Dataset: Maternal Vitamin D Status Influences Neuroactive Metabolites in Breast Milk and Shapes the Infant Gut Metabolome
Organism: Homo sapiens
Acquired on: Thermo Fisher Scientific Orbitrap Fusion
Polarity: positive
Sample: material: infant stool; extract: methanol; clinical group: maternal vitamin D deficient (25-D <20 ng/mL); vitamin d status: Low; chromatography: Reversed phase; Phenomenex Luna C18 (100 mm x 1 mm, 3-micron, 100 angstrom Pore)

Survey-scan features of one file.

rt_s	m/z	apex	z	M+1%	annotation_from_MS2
1684	136.0216	1.8e5	-	-
1684	111.0203	1.5e5	-	-
1693	297.2784	1.0e7	1	19
1693	265.2526	3.9e5	1	19	C18H33O+
1693	629.5701	8.2e5	1	49	C38H77O6+
1694	315.2893	3.3e5	-	-	C19H39O3+
1700	124.0869	1.8e5	-	-
1702	136.0216	1.9e5	-	-	C7H6NS+
1702	111.0203	1.5e5	-	-
1704	124.0869	2.3e5	-	-
1706	545.4021	1.5e5	1	31
1711	136.0216	2.2e5	-	-	C7H6NS+
1711	124.0869	1.9e5	-	-
1713	501.3759	1.8e5	1	31
1715	111.0203	1.4e5	-	-
1715	457.3498	2.4e5	1	28
1715	144.9821	2.0e5	1	6
1715	391.3418	1.4e5	-	-
1716	601.4851	1.6e6	-	-
1716	313.2737	2.3e5	1	21	C19H37O3+
1716	603.4821	1.5e5	1	49
1717	136.0216	2.3e5	-	-	C7H6NS+
1721	136.0216	2.3e5	-	-
1725	136.0215	3.1e5	-	-	C7H6NS+
1725	124.0869	2.4e5	1	7
1725	328.3210	1.4e5	1	21
1728	111.0203	1.5e5	-	-
1730	124.0869	2.3e5	-	-
1734	136.0215	3.0e5	1	9
1734	124.0869	2.6e5	-	-
1735	144.9821	2.4e5	-	-
1738	136.0215	3.2e5	-	-
1740	124.0869	2.0e5	-	-
1744	124.0869	2.4e5	-	-
1744	136.0215	3.5e5	-	-
1744	111.0203	1.6e5	-	-
1751	433.2983	3.7e5	-	-
1753	416.3734	2.8e5	1	28
1753	547.4390	2.3e5	1	37
1753	535.4331	1.4e5	1	33
